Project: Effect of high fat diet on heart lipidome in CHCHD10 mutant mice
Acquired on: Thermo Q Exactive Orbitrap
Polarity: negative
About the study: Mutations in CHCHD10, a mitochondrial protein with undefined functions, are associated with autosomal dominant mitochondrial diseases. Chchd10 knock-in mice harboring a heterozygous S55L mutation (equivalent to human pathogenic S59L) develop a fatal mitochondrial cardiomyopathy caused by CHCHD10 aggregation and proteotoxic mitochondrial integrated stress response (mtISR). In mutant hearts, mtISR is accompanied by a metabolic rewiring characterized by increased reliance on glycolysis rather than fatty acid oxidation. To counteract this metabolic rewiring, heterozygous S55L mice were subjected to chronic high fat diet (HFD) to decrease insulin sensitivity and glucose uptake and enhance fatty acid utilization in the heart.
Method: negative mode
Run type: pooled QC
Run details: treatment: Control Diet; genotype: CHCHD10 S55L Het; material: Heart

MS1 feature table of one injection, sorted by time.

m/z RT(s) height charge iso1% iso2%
937.457 755 9.1e4 - - -
869.534 757 2.9e5 1 53 16
950.510 763 1.0e5 - - -
460.145 763 8.5e4 - - -
402.163 763 3.8e5 - - -
458.145 764 1.3e5 - - -
383.189 764 2.8e5 1 27 9
459.143 764 1.2e5 - - -
949.507 764 1.9e5 - - -
461.144 764 1.7e5 - - -
404.160 764 1.2e5 1 27 -
455.145 764 1.2e5 1 23 -
403.165 764 1.0e5 - - -
444.106 764 1.0e5 1 27 84
870.585 764 9.5e4 1 60 20
283.264 765 2.2e5 - - -
470.197 765 1.1e5 - - -
618.477 766 6.8e5 - - -
817.502 767 1.4e5 - - -
619.480 767 2.6e5 - - -
806.534 768 8.5e4 - - -
793.502 769 1.3e5 1 55 -
574.451 771 6.6e5 1 39 -
856.511 771 2.4e5 - - -
873.548 771 1.8e5 1 30 -
1371.782 771 4.4e5 - - -
1370.779 774 5.4e5 - - -
872.545 774 3.2e5 - - -
1372.785 774 1.7e5 - - -
846.586 774 1.0e5 1 53 24
795.518 774 4.8e5 1 53 17
855.503 774 2.7e5 - - -
757.502 775 8.5e4 1 43 18
806.498 779 5.3e5 1 47 -
772.513 780 9.9e4 - - -
808.504 781 8.5e4 - - -
991.551 783 1.1e5 - - -
939.550 784 1.2e5 1 48 19
990.547 784 1.7e5 - - -
904.496 784 1.1e5 - - -
